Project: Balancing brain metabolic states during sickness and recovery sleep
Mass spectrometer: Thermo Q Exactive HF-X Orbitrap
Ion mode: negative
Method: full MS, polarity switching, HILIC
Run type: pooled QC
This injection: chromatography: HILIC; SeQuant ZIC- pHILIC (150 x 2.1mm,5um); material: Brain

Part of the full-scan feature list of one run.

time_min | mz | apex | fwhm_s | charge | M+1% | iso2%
10.54 | 527.958 | 6.0e5 | 8 | 1 | 24 | 16
10.54 | 263.475 | 4.9e5 | 9 | 2 | 17 | -
10.54 | 527.970 | 3.8e5 | 8 | - | - | -
10.56 | 180.522 | 1.5e6 | 6 | 2 | 12 | -
10.56 | 460.028 | 9.4e5 | 10 | - | - | -
10.56 | 725.110 | 4.9e5 | 8 | 1 | 25 | -
10.56 | 363.048 | 3.4e5 | 9 | - | - | -
10.58 | 121.029 | 4.0e6 | 6 | - | - | -
10.58 | 538.015 | 9.3e5 | 9 | 1 | 16 | -
10.58 | 384.032 | 5.0e5 | 9 | 1 | 11 | -
10.60 | 536.069 | 5.1e5 | 9 | 1 | 15 | -
10.60 | 482.009 | 3.9e5 | 10 | - | - | -
10.61 | 103.999 | 3.1e5 | 36 | - | - | -
10.63 | 314.890 | 9.3e5 | 28 | - | - | -
10.63 | 274.872 | 6.2e5 | 24 | - | - | -
10.63 | 252.924 | 3.1e5 | 9 | - | - | -
10.65 | 156.946 | 4.4e6 | 14 | - | - | -
10.65 | 112.052 | 2.5e6 | 8 | - | - | -
10.65 | 165.040 | 2.0e6 | 6 | - | - | -
10.65 | 194.906 | 1.8e6 | 20 | - | - | -
10.65 | 174.947 | 1.4e6 | 16 | - | - | -
10.65 | 241.059 | 1.3e6 | 10 | 1 | 5 | -
10.65 | 265.148 | 4.1e5 | 42 | - | - | -
10.67 | 416.966 | 6.6e5 | 8 | - | - | -
10.67 | 195.906 | 3.1e5 | 11 | - | - | -
10.69 | 115.076 | 4.7e6 | 9 | - | - | -
10.69 | 356.999 | 2.4e6 | 8 | 1 | 6 | 2
10.69 | 275.088 | 2.1e6 | 7 | 1 | 9 | -
10.69 | 337.000 | 6.5e5 | 8 | - | - | -
10.69 | 378.981 | 4.3e5 | 7 | - | - | -
10.71 | 91.022 | 4.6e6 | 8 | - | - | -
10.71 | 285.073 | 2.3e6 | 3 | - | - | -
10.71 | 116.928 | 2.2e6 | 23 | - | - | -
10.71 | 519.052 | 1.9e6 | 7 | 1 | 13 | 4
10.71 | 179.056 | 1.7e6 | 12 | - | - | -
10.71 | 358.948 | 8.0e5 | 8 | - | - | -
10.71 | 313.004 | 4.5e5 | 8 | - | - | -
10.73 | 165.040 | 2.6e6 | 5 | 1 | 5 | -
10.73 | 202.988 | 4.1e5 | 8 | - | - | -
10.73 | 294.915 | 3.4e5 | 11 | - | - | -
10.75 | 401.060 | 3.5e6 | 5 | 1 | 13 | -
10.75 | 143.108 | 3.4e6 | 6 | - | - | -
10.75 | 209.030 | 2.1e6 | 10 | 1 | 7 | -
10.75 | 563.113 | 2.0e6 | 5 | 1 | 17 | -
10.75 | 234.923 | 1.5e6 | 15 | - | - | -
10.75 | 96.009 | 6.3e5 | 6 | - | - | -
10.75 | 403.008 | 6.1e5 | 5 | - | - | -
10.75 | 106.041 | 3.3e5 | 3 | - | - | -
10.77 | 138.019 | 3.6e6 | 28 | - | - | -
10.77 | 434.986 | 2.8e6 | 10 | 1 | 5 | -
10.77 | 112.051 | 2.3e6 | 11 | - | - | -
10.77 | 489.076 | 1.1e6 | 4 | - | - | -
10.77 | 401.051 | 6.3e5 | 5 | - | - | -
10.77 | 146.046 | 6.2e5 | 9 | - | - | -
10.77 | 402.011 | 5.1e5 | 6 | - | - | -
10.77 | 252.934 | 4.6e5 | 15 | - | - | -
10.78 | 184.985 | 3.6e6 | 10 | - | - | -
10.78 | 726.795 | 2.1e6 | 4 | - | - | -
10.78 | 130.033 | 8.5e5 | 7 | - | - | -
10.78 | 135.945 | 8.4e5 | 4 | - | - | -
10.78 | 275.882 | 5.6e5 | 3 | - | - | -
10.78 | 272.887 | 3.0e5 | 3 | - | - | -
10.84 | 249.885 | 1.1e6 | 23 | - | - | -
10.86 | 106.965 | 4.5e6 | 11 | - | - | -
10.86 | 878.814 | 4.3e6 | 25 | - | - | -
10.86 | 87.732 | 3.7e6 | 14 | - | - | -
10.86 | 790.832 | 3.2e6 | 27 | - | - | -
10.86 | 138.935 | 2.3e6 | 14 | - | - | -
10.86 | 966.796 | 1.9e6 | 6 | - | - | -
10.86 | 131.722 | 9.3e5 | 11 | - | - | -
10.86 | 80.963 | 9.1e5 | 10 | - | - | -
10.86 | 107.963 | 8.7e5 | 10 | - | - | -
10.86 | 879.315 | 6.5e5 | 6 | - | - | -
10.88 | 87.731 | 4.9e6 | 14 | - | - | -
10.88 | 185.941 | 3.6e6 | 10 | - | - | -
10.88 | 548.854 | 3.5e6 | 10 | 1 | 19 | -
10.88 | 87.476 | 2.7e6 | 10 | - | - | -
10.88 | 205.938 | 1.3e6 | 16 | - | - | -
10.88 | 407.838 | 1.1e6 | 8 | - | - | -
10.88 | 196.915 | 1.0e6 | 10 | - | - | -
10.88 | 76.980 | 9.8e5 | 10 | - | - | -
10.88 | 406.840 | 9.5e5 | 8 | - | - | -
10.88 | 205.913 | 8.1e5 | 8 | - | - | -
10.88 | 131.724 | 6.8e5 | 16 | - | - | -
10.88 | 201.412 | 6.8e5 | 6 | - | - | -
10.90 | 173.949 | 3.6e6 | 14 | - | - | -
10.90 | 350.907 | 3.4e6 | 8 | - | - | -
10.90 | 174.965 | 3.1e6 | 8 | - | - | -
10.90 | 174.946 | 2.7e6 | 8 | - | - | -
10.90 | 350.903 | 2.1e6 | 6 | - | - | -
10.90 | 724.818 | 9.8e5 | 10 | - | - | -
10.90 | 583.802 | 8.9e5 | 7 | - | - | -
10.90 | 94.983 | 7.9e5 | 12 | - | - | -
10.90 | 75.009 | 5.9e5 | 106 | - | - | -
10.90 | 238.929 | 5.7e5 | 13 | - | - | -
10.91 | 350.909 | 3.7e6 | 11 | - | - | -
10.91 | 174.943 | 3.2e6 | 11 | - | - | -
10.91 | 174.948 | 3.0e6 | 12 | - | - | -
10.91 | 350.975 | 2.5e6 | 14 | - | - | -
10.91 | 350.864 | 1.5e6 | 16 | - | - | -
10.91 | 78.965 | 9.6e5 | 13 | - | - | -
10.91 | 156.936 | 8.5e5 | 11 | - | - | -
10.91 | 156.957 | 8.4e5 | 16 | - | - | -
10.91 | 78.953 | 7.9e5 | 19 | - | - | -
10.91 | 350.958 | 5.7e5 | 8 | - | - | -
10.91 | 403.832 | 5.6e5 | 10 | - | - | -
10.93 | 186.935 | 4.8e6 | 17 | - | - | -
10.93 | 156.942 | 4.5e6 | 17 | - | - | -
10.93 | 156.943 | 4.3e6 | 14 | - | - | -
10.93 | 156.931 | 3.4e6 | 16 | - | - | -
10.93 | 174.970 | 3.3e6 | 8 | - | - | -
10.93 | 156.963 | 2.4e6 | 16 | - | - | -
10.93 | 86.968 | 2.3e6 | 13 | - | - | -
10.93 | 175.632 | 1.5e6 | 17 | - | - | -
10.95 | 174.966 | 1.9e6 | 12 | - | - | -
10.95 | 305.068 | 1.3e6 | 4 | - | - | -
10.95 | 611.145 | 9.8e5 | 7 | - | - | -
10.95 | 156.934 | 8.0e5 | 16 | - | - | -
10.95 | 86.970 | 5.9e5 | 17 | - | - | -
10.97 | 174.284 | 1.4e6 | 17 | - | - | -
10.97 | 350.938 | 9.9e5 | 18 | - | - | -
10.97 | 286.896 | 8.0e5 | 9 | - | - | -
10.97 | 132.030 | 4.8e5 | 129 | - | - | -
10.97 | 156.911 | 4.6e5 | 13 | - | - | -
10.99 | 101.061 | 4.5e6 | 36 | - | - | -
10.99 | 156.950 | 2.5e6 | 10 | - | - | -
10.99 | 350.933 | 2.4e6 | 12 | - | - | -
10.99 | 76.980 | 3.6e5 | 8 | - | - | -
11.03 | 116.964 | 5.2e5 | 17 | - | - | -
11.04 | 174.963 | 5.0e6 | 20 | - | - | -
11.04 | 550.842 | 9.3e5 | 17 | - | - | -
11.04 | 386.858 | 4.3e5 | 13 | - | - | -
11.06 | 88.988 | 1.4e6 | 8 | - | - | -
11.06 | 174.941 | 1.1e6 | 11 | - | - | -
11.08 | 115.076 | 4.9e6 | 27 | - | - | -
11.08 | 96.969 | 4.6e6 | 9 | - | - | -
11.08 | 93.034 | 4.3e6 | 20 | - | - | -
11.08 | 879.816 | 5.0e5 | 10 | - | - | -
11.10 | 173.009 | 2.2e6 | 8 | - | - | -
11.10 | 174.970 | 1.5e6 | 14 | - | - | -
11.10 | 129.019 | 1.1e6 | 9 | - | - | -
11.10 | 350.903 | 7.5e5 | 7 | - | - | -
11.10 | 165.019 | 4.4e5 | 103 | - | - | -
11.10 | 76.970 | 4.1e5 | 18 | - | - | -
11.12 | 156.950 | 1.8e6 | 19 | - | - | -
11.12 | 234.936 | 8.8e5 | 12 | - | - | -
11.12 | 703.853 | 3.2e5 | 16 | - | - | -
11.12 | 314.935 | 3.0e5 | 4 | - | - | -
11.14 | 91.022 | 4.7e6 | 28 | - | - | -
11.14 | 138.971 | 3.8e6 | 9 | - | - | -
11.14 | 166.994 | 2.2e6 | 65 | - | - | -
11.14 | 216.925 | 5.4e5 | 63 | - | - | -
11.14 | 98.956 | 4.8e5 | 4 | - | - | -
11.14 | 174.835 | 3.6e5 | 9 | - | - | -
11.16 | 121.029 | 4.0e6 | 31 | 1 | 10 | -
11.16 | 174.964 | 2.5e6 | 7 | - | - | -
11.16 | 273.928 | 6.2e5 | 12 | - | - | -
11.16 | 342.939 | 5.5e5 | 9 | - | - | -
11.16 | 130.095 | 3.1e5 | 19 | - | - | -
11.17 | 194.927 | 4.6e6 | 6 | - | - | -
11.17 | 86.977 | 6.2e5 | 6 | - | - | -
11.19 | 98.956 | 6.9e5 | 7 | - | - | -
11.19 | 273.923 | 4.0e5 | 11 | - | - | -
11.21 | 96.970 | 3.8e6 | 8 | - | - | -
11.21 | 448.888 | 2.5e6 | 12 | - | - | -
11.21 | 274.920 | 2.0e6 | 12 | - | - | -
11.21 | 274.928 | 1.1e6 | 12 | - | - | -
11.21 | 196.924 | 6.0e5 | 10 | - | - | -
11.21 | 68.232 | 4.2e5 | 13 | - | - | -
11.21 | 68.232 | 3.9e5 | 12 | - | - | -
11.23 | 254.913 | 3.4e5 | 11 | - | - | -
11.23 | 482.961 | 3.2e5 | 9 | - | - | -
11.25 | 275.017 | 8.9e5 | 9 | - | - | -
11.25 | 275.882 | 5.7e5 | 18 | - | - | -
11.27 | 138.020 | 3.8e6 | 8 | - | - | -
11.27 | 450.981 | 4.9e5 | 8 | - | - | -
11.29 | 115.076 | 4.6e6 | 4 | - | - | -
11.29 | 182.964 | 4.6e5 | 77 | - | - | -
11.29 | 272.888 | 4.2e5 | 17 | - | - | -
11.30 | 93.034 | 4.2e6 | 22 | - | - | -
11.30 | 174.953 | 3.5e6 | 12 | - | - | -
11.30 | 174.964 | 1.4e6 | 7 | - | - | -
11.30 | 156.942 | 9.9e5 | 18 | - | - | -
11.30 | 156.952 | 4.3e5 | 4 | - | - | -
11.32 | 96.970 | 4.0e6 | 13 | - | - | -
11.32 | 442.017 | 1.7e6 | 8 | 1 | 8 | -
11.34 | 192.023 | 2.8e6 | 4 | - | - | -
11.36 | 91.022 | 4.8e6 | 11 | - | - | -
11.36 | 174.939 | 2.8e6 | 3 | - | - | -
11.36 | 234.936 | 7.8e5 | 20 | - | - | -
11.38 | 84.009 | 1.9e6 | 7 | - | - | -
11.38 | 191.040 | 5.0e5 | 7 | - | - | -
11.38 | 191.014 | 4.7e5 | 4 | - | - | -
11.40 | 115.076 | 4.5e6 | 13 | - | - | -
11.40 | 121.029 | 3.9e6 | 8 | - | - | -
11.40 | 191.014 | 5.5e5 | 8 | - | - | -
11.42 | 147.030 | 3.8e5 | 13 | - | - | -
11.43 | 111.009 | 5.0e6 | 8 | 1 | 7 | -
11.43 | 87.009 | 7.0e5 | 13 | - | - | -
11.43 | 174.998 | 5.3e5 | 4 | - | - | -
11.43 | 103.999 | 3.2e5 | 37 | - | - | -
11.45 | 91.022 | 4.6e6 | 16 | - | - | -
11.45 | 366.983 | 1.7e6 | 10 | - | - | -
11.45 | 173.009 | 3.8e5 | 15 | - | - | -
11.47 | 85.029 | 9.4e5 | 179 | - | - | -
11.47 | 191.041 | 6.2e5 | 8 | - | - | -
11.49 | 157.123 | 4.4e6 | 26 | - | - | -
11.49 | 138.020 | 3.9e6 | 4 | - | - | -
11.49 | 84.009 | 2.0e6 | 11 | - | - | -
11.49 | 156.962 | 8.6e5 | 8 | - | - | -
11.49 | 174.998 | 4.8e5 | 7 | - | - | -
11.53 | 101.061 | 3.6e6 | 3 | - | - | -
11.55 | 121.029 | 4.1e6 | 10 | - | - | -
11.55 | 214.937 | 3.6e6 | 10 | - | - | -
11.55 | 168.991 | 3.4e6 | 9 | - | - | -
11.55 | 205.035 | 2.0e6 | 4 | - | - | -
11.55 | 514.953 | 1.6e6 | 8 | - | - | -
11.55 | 217.893 | 5.6e5 | 8 | - | - | -
11.55 | 135.945 | 4.2e5 | 85 | - | - | -
11.55 | 612.758 | 4.1e5 | 9 | - | - | -
11.55 | 528.864 | 4.0e5 | 85 | - | - | -
11.57 | 143.108 | 3.1e6 | 15 | - | - | -
11.57 | 690.917 | 4.5e5 | 8 | - | - | -
11.57 | 394.837 | 3.7e5 | 30 | - | - | -
11.57 | 307.876 | 3.5e5 | 12 | - | - | -
11.58 | 93.034 | 4.2e6 | 13 | - | - | -
11.58 | 101.061 | 4.1e6 | 12 | - | - | -
11.58 | 87.045 | 3.2e6 | 27 | - | - | -
11.58 | 73.029 | 2.4e6 | 13 | - | - | -
11.58 | 135.045 | 4.4e5 | 7 | - | - | -
11.58 | 156.030 | 3.6e5 | 18 | - | - | -
11.60 | 129.092 | 2.5e6 | 58 | - | - | -
11.60 | 305.875 | 6.6e5 | 11 | 2 | 29 | -
11.62 | 314.899 | 3.9e6 | 9 | - | - | -
11.62 | 490.863 | 3.0e5 | 12 | - | - | -
11.66 | 138.020 | 3.8e6 | 17 | - | - | -
11.66 | 174.939 | 2.0e6 | 7 | - | - | -
11.66 | 352.900 | 9.9e5 | 57 | - | - | -
11.66 | 156.962 | 7.7e5 | 10 | - | - | -
11.68 | 174.975 | 2.6e6 | 11 | - | - | -
11.68 | 134.047 | 1.6e6 | 85 | - | - | -
11.70 | 112.052 | 2.5e6 | 11 | - | - | -
11.70 | 174.937 | 1.6e6 | 6 | - | - | -
11.70 | 165.041 | 7.0e5 | 339 | - | - | -
11.70 | 144.111 | 3.9e5 | 131 | - | - | -
11.71 | 91.022 | 4.7e6 | 6 | - | - | -
11.71 | 96.969 | 3.8e6 | 17 | - | - | -
11.71 | 214.937 | 3.2e6 | 6 | - | - | -
11.71 | 230.530 | 1.2e6 | 8 | 2 | 21 | -
11.71 | 368.999 | 3.3e5 | 8 | - | - | -
11.73 | 121.029 | 3.9e6 | 12 | - | - | -
11.73 | 462.067 | 7.7e5 | 8 | - | - | -
11.73 | 448.897 | 3.1e5 | 18 | - | - | -
11.75 | 174.938 | 2.6e6 | 10 | - | - | -
11.75 | 156.930 | 7.7e5 | 8 | - | - | -
11.75 | 350.866 | 4.1e5 | 10 | - | - | -
11.77 | 176.961 | 4.5e6 | 8 | - | - | -
11.77 | 174.961 | 2.5e6 | 66 | - | - | -
11.77 | 176.936 | 2.5e6 | 36 | - | - | -
11.77 | 454.836 | 3.8e5 | 12 | - | - | -
11.79 | 156.950 | 6.1e5 | 21 | - | - | -
11.79 | 254.923 | 4.9e5 | 37 | - | - | -
11.79 | 98.025 | 3.3e5 | 83 | - | - | -
11.83 | 115.076 | 5.0e6 | 20 | - | - | -
11.83 | 219.175 | 3.7e6 | 82 | - | - | -
11.83 | 143.108 | 3.4e6 | 4 | - | - | -
11.83 | 96.970 | 3.3e6 | 7 | - | - | -
11.83 | 214.937 | 3.0e6 | 22 | - | - | -
11.83 | 432.866 | 1.5e6 | 20 | - | - | -
11.83 | 296.882 | 9.0e5 | 18 | - | - | -
11.83 | 350.909 | 6.2e5 | 12 | - | - | -
11.83 | 156.931 | 5.6e5 | 6 | - | - | -
11.83 | 278.872 | 3.7e5 | 25 | - | - | -
11.85 | 174.952 | 2.8e6 | 30 | - | - | -
11.85 | 84.009 | 2.0e6 | 6 | 1 | 4 | -
11.85 | 174.939 | 1.7e6 | 6 | - | - | -
11.85 | 89.024 | 1.3e6 | 103 | - | - | -
11.85 | 332.910 | 1.3e6 | 95 | - | - | -
11.85 | 234.936 | 6.8e5 | 247 | - | - | -
11.85 | 147.937 | 4.9e5 | 17 | - | - | -
11.86 | 121.029 | 4.0e6 | 15 | - | - | -
11.86 | 191.020 | 3.9e6 | 13 | - | - | -
11.86 | 101.061 | 3.9e6 | 6 | - | - | -
11.86 | 138.020 | 3.6e6 | 10 | - | - | -
11.86 | 174.975 | 2.4e6 | 11 | - | - | -
11.86 | 156.962 | 7.0e5 | 12 | - | - | -
11.86 | 350.975 | 4.1e5 | 10 | - | - | -
11.86 | 116.928 | 3.7e5 | 29 | - | - | -
11.90 | 143.108 | 3.0e6 | 7 | - | - | -
11.90 | 84.009 | 1.7e6 | 9 | - | - | -
11.90 | 174.965 | 5.6e5 | 24 | - | - | -
11.92 | 106.965 | 5.8e5 | 40 | - | - | -
11.94 | 101.061 | 3.9e6 | 8 | - | - | -
11.94 | 156.930 | 6.4e5 | 11 | - | - | -
11.96 | 174.999 | 4.1e5 | 21 | - | - | -
11.98 | 157.123 | 4.0e6 | 10 | - | - | -
11.98 | 219.175 | 3.3e6 | 9 | - | - | -
11.98 | 174.938 | 2.2e6 | 6 | - | - | -
11.98 | 350.909 | 6.0e5 | 16 | - | - | -
11.99 | 143.108 | 3.4e6 | 13 | - | - | -
11.99 | 338.988 | 2.2e6 | 8 | 1 | 7 | -
11.99 | 129.019 | 9.1e5 | 9 | - | - | -
11.99 | 514.953 | 7.1e5 | 9 | - | - | -
11.99 | 173.009 | 3.3e5 | 8 | - | - | -
11.99 | 579.027 | 3.1e5 | 9 | - | - | -
12.01 | 96.969 | 3.5e6 | 9 | - | - | -
12.01 | 84.009 | 1.8e6 | 8 | - | - | -
12.01 | 168.991 | 1.1e6 | 9 | - | - | -
12.01 | 354.879 | 6.3e5 | 56 | - | - | -
12.03 | 115.076 | 4.9e6 | 13 | - | - | -
12.05 | 174.975 | 2.2e6 | 15 | - | - | -
12.05 | 156.962 | 6.4e5 | 16 | - | - | -
12.05 | 334.889 | 5.7e5 | 35 | - | - | -
12.07 | 96.969 | 3.0e6 | 6 | - | - | -
12.07 | 174.953 | 2.2e6 | 28 | - | - | -
12.07 | 237.007 | 5.0e5 | 7 | - | - | -
12.09 | 112.051 | 2.3e6 | 11 | - | - | -
12.09 | 133.014 | 3.3e5 | 64 | - | - | -
12.09 | 177.926 | 3.2e5 | 31 | - | - | -
12.11 | 84.009 | 1.8e6 | 8 | - | - | -
12.13 | 93.034 | 4.4e6 | 28 | - | - | -
12.13 | 101.061 | 4.4e6 | 31 | - | - | -
12.13 | 156.950 | 6.1e5 | 35 | - | - | -
12.14 | 115.076 | 4.9e6 | 11 | - | - | -
12.14 | 121.029 | 4.1e6 | 6 | - | - | -
12.16 | 219.175 | 3.9e6 | 12 | - | - | -
12.16 | 214.937 | 2.4e6 | 16 | - | - | -
12.16 | 236.912 | 1.1e6 | 10 | - | - | -
12.16 | 350.909 | 5.5e5 | 25 | - | - | -
12.16 | 174.915 | 3.1e5 | 25 | - | - | -
12.22 | 96.970 | 2.9e6 | 9 | - | - | -
12.24 | 174.938 | 2.0e6 | 15 | - | - | -
12.24 | 350.868 | 3.6e5 | 21 | - | - | -
12.26 | 87.045 | 3.3e6 | 6 | - | - | -
12.26 | 143.108 | 3.2e6 | 8 | - | - | -
12.26 | 84.009 | 1.9e6 | 6 | - | - | -
12.26 | 275.882 | 1.1e6 | 139 | - | - | -
12.26 | 156.943 | 5.6e5 | 7 | - | - | -
12.26 | 276.880 | 3.2e5 | 81 | - | - | -
12.26 | 403.832 | 3.1e5 | 4 | - | - | -
12.28 | 174.972 | 3.2e5 | 18 | - | - | -
12.29 | 157.123 | 4.0e6 | 7 | - | - | -
12.29 | 73.029 | 2.4e6 | 18 | - | - | -
12.29 | 174.963 | 6.5e5 | 61 | - | - | -
12.31 | 174.969 | 4.7e5 | 16 | - | - | -
12.33 | 281.248 | 5.0e5 | 10 | - | - | -
12.35 | 96.970 | 3.1e6 | 20 | - | - | -
12.35 | 174.975 | 2.0e6 | 7 | - | - | -
12.35 | 151.040 | 1.2e6 | 132 | - | - | -
12.35 | 350.910 | 5.9e5 | 37 | - | - | -
12.35 | 156.942 | 5.2e5 | 7 | - | - | -
12.35 | 350.974 | 3.6e5 | 49 | - | - | -
12.37 | 121.029 | 4.3e6 | 13 | - | - | -
12.37 | 219.175 | 4.0e6 | 4 | - | - | -
12.37 | 143.108 | 3.6e6 | 7 | - | - | -
12.37 | 112.052 | 2.6e6 | 15 | - | - | -
12.37 | 129.092 | 2.5e6 | 39 | - | - | -
12.39 | 73.029 | 2.5e6 | 9 | - | - | -
12.41 | 156.962 | 6.1e5 | 35 | - | - | -
12.41 | 96.960 | 6.0e5 | 55 | - | - | -
12.41 | 156.950 | 5.6e5 | 34 | - | - | -
12.42 | 336.869 | 2.6e6 | 21 | - | - | -
12.42 | 156.942 | 5.8e5 | 13 | - | - | -
12.42 | 350.908 | 5.3e5 | 72 | - | - | -
12.42 | 98.025 | 3.4e5 | 46 | - | - | -
12.44 | 219.175 | 3.7e6 | 8 | - | - | -
12.44 | 214.937 | 2.3e6 | 7 | - | - | -
12.44 | 174.952 | 2.0e6 | 21 | - | - | -
12.44 | 178.915 | 1.1e6 | 19 | 2 | 15 | -
12.44 | 512.832 | 8.7e5 | 17 | - | - | -
12.44 | 534.870 | 4.2e5 | 123 | - | - | -
12.44 | 174.944 | 3.5e5 | 19 | - | - | -
12.46 | 358.838 | 5.6e5 | 19 | - | - | -
12.50 | 87.045 | 3.7e6 | 12 | - | - | -
12.54 | 174.937 | 1.4e6 | 15 | - | - | -
12.56 | 93.034 | 4.7e6 | 12 | - | - | -
12.56 | 73.029 | 2.4e6 | 8 | - | - | -
12.57 | 101.061 | 4.1e6 | 10 | - | - | -
12.57 | 121.029 | 4.1e6 | 13 | - | - | -
12.57 | 138.020 | 4.0e6 | 31 | - | - | -
12.57 | 143.108 | 3.6e6 | 13 | - | - | -
12.57 | 174.952 | 2.1e6 | 24 | - | - | -
12.57 | 214.937 | 2.0e6 | 9 | - | - | -
12.57 | 84.009 | 1.9e6 | 17 | - | - | -
12.57 | 156.942 | 5.6e5 | 44 | - | - | -
12.59 | 174.937 | 1.2e6 | 16 | - | - | -
12.61 | 112.052 | 2.4e6 | 15 | - | - | -
12.65 | 94.990 | 4.6e6 | 12 | - | - | -
12.65 | 152.035 | 5.7e5 | 382 | - | - | -
12.67 | 256.871 | 5.2e5 | 103 | - | - | -
12.67 | 196.895 | 3.7e5 | 127 | - | - | -
12.67 | 801.822 | 3.6e5 | 7 | - | - | -
12.67 | 170.997 | 3.2e5 | 75 | - | - | -
12.69 | 93.034 | 4.7e6 | 22 | - | - | -
12.69 | 129.092 | 2.7e6 | 38 | - | - | -
12.69 | 174.952 | 1.9e6 | 35 | - | - | -
12.69 | 166.994 | 1.4e6 | 26 | - | - | -
12.69 | 320.062 | 1.2e6 | 9 | 1 | 15 | -
12.69 | 496.026 | 1.2e6 | 8 | 1 | 11 | -
12.69 | 272.887 | 5.4e5 | 138 | - | - | -
